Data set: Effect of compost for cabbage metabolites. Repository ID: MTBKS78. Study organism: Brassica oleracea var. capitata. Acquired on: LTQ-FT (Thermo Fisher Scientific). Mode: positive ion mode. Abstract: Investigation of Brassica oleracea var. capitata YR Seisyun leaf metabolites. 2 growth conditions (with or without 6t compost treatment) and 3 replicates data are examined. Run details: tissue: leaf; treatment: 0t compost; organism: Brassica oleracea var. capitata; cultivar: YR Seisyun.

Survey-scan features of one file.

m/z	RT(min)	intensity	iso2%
655.276	51.37	1.8e4	-
189.018	51.37	1.8e4	-
801.476	51.37	1.7e4	-
377.046	51.37	1.3e4	-
366.290	51.37	1.2e4	-
951.568	51.37	1.2e4	-
1286.170	51.37	1.1e4	-
366.784	51.37	1.0e4	-
1118.763	51.37	1.0e4	-
733.505	51.37	9.1e3	-
562.846	51.37	8.5e3	-
1044.848	51.40	9.0e3	-
366.773	51.40	8.8e3	-
189.015	51.43	1.7e4	-
382.037	51.43	8.4e3	-
366.272	51.46	2.8e4	-
1341.839	51.46	2.5e4	-
726.344	51.46	2.1e4	-
1133.743	51.46	1.8e4	-
562.363	51.46	1.2e4	-
366.275	51.49	1.6e4	-
304.636	51.49	1.2e4	-
382.029	51.51	3.9e4	-
1464.119	51.51	3.8e4	-
541.281	51.51	1.6e4	-
311.994	51.51	1.5e4	-
304.644	51.51	1.5e4	-
188.019	51.54	3.4e4	-
732.593	51.54	3.0e4	-
754.545	51.54	3.0e4	-
366.282	51.54	2.9e4	-
732.501	51.54	2.7e4	-
1176.194	51.54	2.2e4	-
376.022	51.54	1.8e4	-
614.483	51.54	1.8e4	-
732.482	51.54	1.2e4	-
704.210	51.54	1.2e4	-
818.914	51.54	1.2e4	-
1342.841	51.54	1.2e4	-
640.286	51.54	1.1e4	-
374.569	51.54	9.8e3	-
125.347	51.54	9.3e3	-
189.018	51.57	2.0e4	-
770.519	51.63	1.3e4	-
1340.836	51.66	3.6e4	-
309.997	51.66	3.6e4	-
1084.690	51.66	3.0e4	-
1177.197	51.66	2.4e4	-
189.015	51.66	2.1e4	-
377.047	51.66	1.5e4	-
732.545	51.69	2.0e4	-
733.550	51.69	1.9e4	-
117.590	51.69	1.4e4	-
734.533	51.69	9.2e3	-
188.016	51.71	3.4e4	-
570.457	51.71	2.1e4	-
643.588	51.74	4.2e4	-
482.405	51.74	1.3e4	-
712.501	51.74	1.1e4	-
610.306	51.74	1.1e4	-
540.612	51.77	4.4e4	-
378.018	51.77	1.6e4	-
924.271	51.77	1.4e4	-
382.029	51.80	4.3e4	-
811.902	51.80	1.2e4	-
309.997	51.82	3.8e4	-
609.269	51.82	3.8e4	-
561.818	51.82	2.7e4	-
1085.693	51.82	1.5e4	-
223.503	51.82	1.4e4	-
829.660	51.82	1.4e4	-
304.646	51.82	8.9e3	-
308.000	51.85	4.7e4	-
780.526	51.85	3.4e4	-
539.620	51.85	1.8e4	-
745.488	51.85	1.7e4	-
1107.705	51.85	8.6e3	-
1014.498	51.88	4.4e4	-
666.603	51.88	3.3e4	-
304.641	51.88	2.5e4	-
610.259	51.88	2.4e4	-
840.547	51.88	1.5e4	-
608.267	51.88	1.4e4	-
556.172	51.88	1.2e4	-
926.268	51.88	1.0e4	-
796.593	51.90	2.3e4	-
1000.561	51.90	1.8e4	-
1286.169	51.90	1.7e4	-
215.850	51.90	1.5e4	-
1139.694	51.90	1.4e4	-
1295.367	51.90	9.3e3	-
188.019	51.93	4.1e4	-
392.287	51.93	3.0e4	-
641.270	51.93	1.3e4	-
526.431	51.95	1.8e4	-
617.513	51.95	1.6e4	-
1139.730	51.95	8.9e3	-
1125.724	51.98	2.1e4	-
304.634	51.98	1.6e4	-
391.274	51.98	1.5e4	-
359.748	51.98	1.4e4	-
541.280	52.00	1.5e4	-
1387.764	52.00	1.4e4	-
379.029	52.00	1.3e4	-
796.480	52.00	1.2e4	-
1121.734	52.00	9.4e3	-
810.436	52.00	8.8e3	-
376.021	52.03	1.9e4	-
796.504	52.03	1.4e4	-
817.451	52.03	1.2e4	-
726.344	52.05	3.0e4	-
801.476	52.05	2.5e4	-
925.271	52.05	1.2e4	-
562.846	52.05	9.5e3	-
309.997	52.08	3.5e4	-
999.558	52.08	3.0e4	-
1373.381	52.08	1.3e4	-
1017.497	52.08	1.3e4	-
1369.382	52.10	2.6e4	-
189.018	52.10	2.0e4	-
818.413	52.10	1.5e4	-
1019.751	52.10	1.2e4	-
1368.383	52.13	1.8e4	-
117.589	52.13	1.7e4	-
482.405	52.13	1.6e4	-
1280.218	52.13	1.5e4	-
615.498	52.15	4.4e4	-
1121.640	52.15	2.6e4	-
850.252	52.15	2.1e4	-
1016.498	52.15	2.0e4	-
667.606	52.15	1.6e4	-
304.646	52.15	1.1e4	-
612.288	52.15	9.5e3	-
824.553	52.18	2.8e4	-
963.592	52.18	1.6e4	-
777.551	52.18	1.4e4	-
555.175	52.18	1.4e4	-
382.029	52.21	3.6e4	-
1029.516	52.21	1.4e4	-
117.590	52.21	1.1e4	-
1036.778	52.21	8.8e3	-
1221.347	52.23	1.7e4	-
269.811	52.23	1.5e4	-
961.585	52.26	4.1e4	-
694.489	52.26	2.2e4	-
1139.732	52.26	1.1e4	-
998.289	52.28	1.3e4	-
438.378	52.28	1.1e4	-
610.213	52.28	9.1e3	-
540.612	52.31	3.7e4	-
235.186	52.31	1.3e4	-
970.646	52.31	1.3e4	-
630.191	52.31	1.2e4	-
1060.680	52.31	1.0e4	-
1015.500	52.33	3.4e4	-
842.654	52.33	1.8e4	-
1147.329	52.33	1.1e4	-
1279.714	52.33	9.8e3	-
1036.431	52.36	1.3e4	-
188.019	52.38	3.6e4	-
363.174	52.38	1.1e4	-
925.271	52.38	9.9e3	-
842.695	52.38	9.8e3	-
269.812	52.38	9.3e3	-
309.997	52.41	2.8e4	-
1370.381	52.41	2.5e4	-
376.022	52.41	2.3e4	-
378.018	52.41	2.3e4	-
776.233	52.41	2.1e4	-
363.181	52.41	1.5e4	-
1123.792	52.41	1.5e4	-
541.281	52.41	1.2e4	-
308.000	52.43	3.9e4	-
1123.534	52.43	3.0e4	-
561.826	52.43	2.7e4	-
189.018	52.43	2.0e4	-
810.437	52.43	9.0e3	-
783.466	52.46	2.4e4	-
864.654	52.46	2.1e4	-
609.238	52.46	1.3e4	-
726.299	52.46	1.2e4	-
1385.399	52.46	1.0e4	-
788.625	52.46	8.7e3	-
778.511	52.48	2.8e4	-
1140.574	52.48	1.6e4	-
761.484	52.48	1.6e4	-
1231.748	52.48	1.1e4	-
1028.515	52.50	1.8e4	-
1140.577	52.50	1.7e4	-
1140.622	52.50	1.0e4	-
644.591	52.53	2.0e4	-
842.626	52.53	1.8e4	-
1383.401	52.53	1.2e4	-
189.020	52.53	1.1e4	-
304.644	52.53	8.6e3	-
188.020	52.55	3.1e4	-
780.526	52.55	2.0e4	-
266.233	52.55	1.5e4	-
1035.429	52.55	1.4e4	-
382.029	52.58	3.5e4	-
844.679	52.58	2.0e4	-
117.589	52.58	1.5e4	-
382.038	52.58	1.1e4	-
1444.407	52.58	1.0e4	-
1119.652	52.60	1.7e4	-
202.431	52.60	1.6e4	-
704.210	52.60	1.1e4	-
303.634	52.62	1.4e4	-
303.650	52.65	4.2e4	-
381.035	52.65	4.1e4	-
1124.537	52.65	1.9e4	-
1332.646	52.65	1.6e4	-
724.388	52.65	1.4e4	-
640.285	52.65	1.3e4	-
630.277	52.65	9.8e3	-
1106.671	52.67	4.8e4	-
303.651	52.67	4.4e4	-
726.344	52.67	4.0e4	-
1495.756	52.67	2.4e4	-
724.338	52.67	2.4e4	-
811.401	52.67	1.5e4	-
815.507	52.67	1.5e4	-
724.356	52.67	1.4e4	-
1140.699	52.67	1.3e4	-
843.627	52.67	1.3e4	-
202.430	52.67	1.2e4	-
1139.694	52.67	1.1e4	-
1102.623	52.67	1.0e4	-
304.137	52.67	9.9e3	-
724.404	52.67	8.4e3	-
303.642	52.70	4.7e4	-
202.433	52.70	2.6e4	-
997.571	52.70	1.8e4	-
799.534	52.72	3.1e4	-
656.280	52.72	2.8e4	-
645.247	52.72	2.1e4	-
1122.645	52.72	2.0e4	-
1386.830	52.72	1.7e4	-
202.425	52.72	1.6e4	-
608.252	52.74	3.5e4	-
639.282	52.74	3.1e4	-
606.283	52.74	2.3e4	-
380.037	52.74	2.2e4	-
303.635	52.74	1.8e4	-
701.282	52.74	1.4e4	-
610.274	52.74	1.1e4	-
1214.503	52.74	1.1e4	-
607.325	52.77	3.1e4	-
776.233	52.77	1.8e4	-
117.590	52.77	1.7e4	-
794.561	52.77	1.4e4	-
303.655	52.77	1.2e4	-
117.590	52.77	1.2e4	-
795.581	52.79	3.9e4	-
561.861	52.79	2.0e4	-
800.537	52.79	1.9e4	-
998.573	52.79	1.5e4	-
794.537	52.79	1.3e4	-
629.273	52.82	4.0e4	-
1385.824	52.82	1.6e4	-
117.589	52.82	1.5e4	-
235.185	52.82	1.3e4	-
378.018	52.82	1.2e4	-
607.335	52.82	1.1e4	-
556.173	52.82	9.9e3	-
188.018	52.84	3.2e4	-
648.353	52.84	2.6e4	-
376.021	52.84	1.6e4	-
1123.792	52.84	1.6e4	-
704.210	52.86	1.4e4	-
309.997	52.89	3.0e4	-
1133.743	52.89	1.7e4	-
202.433	52.91	2.2e4	-
667.607	52.91	1.5e4	-
202.426	52.91	1.1e4	-
497.111	52.93	1.3e4	-
304.154	52.93	1.2e4	-
304.644	52.93	9.1e3	-
561.842	52.96	4.4e4	-
822.537	52.96	1.5e4	-
641.271	52.98	1.2e4	-
235.165	53.01	3.5e4	-
778.511	53.01	1.9e4	-
397.383	53.01	1.5e4	-
374.569	53.01	1.5e4	-
1126.622	53.01	1.1e4	-
1123.824	53.01	9.9e3	-
1107.677	53.03	2.0e4	-
189.018	53.03	1.5e4	-
188.021	53.03	1.2e4	-
609.237	53.03	1.1e4	-
304.646	53.05	1.0e4	-
308.000	53.08	3.8e4	-
188.021	53.08	3.1e4	-
1296.364	53.08	1.0e4	-
702.214	53.10	4.6e4	-
1383.400	53.10	1.6e4	-
378.018	53.10	1.3e4	-
1123.507	53.10	1.1e4	-
188.019	53.13	3.0e4	-
562.344	53.13	2.7e4	-
780.554	53.13	1.5e4	-
1139.728	53.13	1.1e4	-
798.537	53.15	1.5e4	-
377.047	53.15	1.1e4	-
397.383	53.17	1.6e4	-
816.619	53.17	1.2e4	-
1036.431	53.20	1.8e4	-
555.175	53.20	1.5e4	-
726.498	53.20	1.2e4	-
1028.515	53.20	1.2e4	-
391.284	53.20	1.1e4	-
865.658	53.20	1.1e4	-
998.288	53.22	1.1e4	-
539.626	53.22	1.1e4	-
925.273	53.22	1.1e4	-
810.539	53.22	9.9e3	-
816.640	53.25	1.5e4	-
644.591	53.27	2.2e4	-
838.639	53.27	1.4e4	-
610.273	53.27	1.3e4	-
777.233	53.27	9.8e3	-
363.181	53.30	2.6e4	-
430.371	53.30	2.4e4	-
376.021	53.30	2.1e4	-
378.018	53.30	2.0e4	-
189.018	53.30	1.6e4	-
125.346	53.30	9.8e3	-
309.997	53.32	2.6e4	-
363.174	53.32	1.8e4	-
1035.428	53.32	1.8e4	-
810.437	53.32	9.1e3	-
188.019	53.34	3.1e4	-
827.491	53.34	2.0e4	-
363.171	53.34	1.8e4	-
1384.400	53.34	1.5e4	-
269.811	53.34	1.3e4	-
1121.734	53.34	9.1e3	-
1118.763	53.34	9.1e3	-
696.504	53.37	1.9e4	-
359.751	53.37	1.2e4	-
816.614	53.37	1.2e4	-
470.357	53.39	1.5e4	-
729.369	53.39	1.3e4	-
494.120	53.39	1.2e4	-
817.660	53.42	4.1e4	-
363.174	53.42	1.7e4	-
1287.171	53.42	1.3e4	-
235.168	53.42	1.2e4	-
822.537	53.42	1.2e4	-
352.259	53.42	1.1e4	-
562.846	53.42	1.1e4	-
1253.529	53.42	8.5e3	-
188.019	53.44	3.2e4	-
376.021	53.44	1.1e4	-
999.291	53.44	8.4e3	-
726.343	53.46	3.9e4	-
1495.763	53.46	1.5e4	-
539.619	53.46	1.4e4	-
810.399	53.49	3.6e4	-
497.111	53.49	1.5e4	-
1382.398	53.49	1.4e4	-
1125.723	53.51	2.1e4	-
608.275	53.51	1.4e4	-
1296.365	53.51	1.0e4	-
235.185	53.51	1.0e4	-
381.035	53.54	4.2e4	-
308.000	53.54	3.8e4	-
382.029	53.54	3.2e4	-
303.647	53.54	1.3e4	-
397.383	53.54	1.3e4	-
1119.652	53.54	1.1e4	-
1125.611	53.56	2.9e4	-
562.328	53.56	1.8e4	-
495.098	53.56	9.9e3	-
727.329	53.59	3.0e4	-
851.252	53.59	1.9e4	-
1066.640	53.59	1.4e4	-
235.167	53.59	1.2e4	-
189.020	53.59	8.9e3	-
363.683	53.59	8.6e3	-
309.997	53.61	3.0e4	-
561.818	53.61	2.9e4	-
1139.573	53.61	2.0e4	-
236.168	53.61	1.0e4	-
1288.186	53.61	9.4e3	-
1123.460	53.61	8.4e3	-
539.640	53.64	1.2e4	-
982.647	53.64	9.6e3	-
188.019	53.66	3.2e4	-
430.371	53.66	2.4e4	-
189.018	53.66	1.4e4	-
1216.573	53.66	8.5e3	-
493.117	53.69	4.2e4	-
380.040	53.69	2.2e4	-
1316.742	53.69	1.6e4	-
925.272	53.69	1.1e4	-
824.536	53.71	2.8e4	-
540.447	53.71	1.3e4	-
363.188	53.71	8.9e3	-
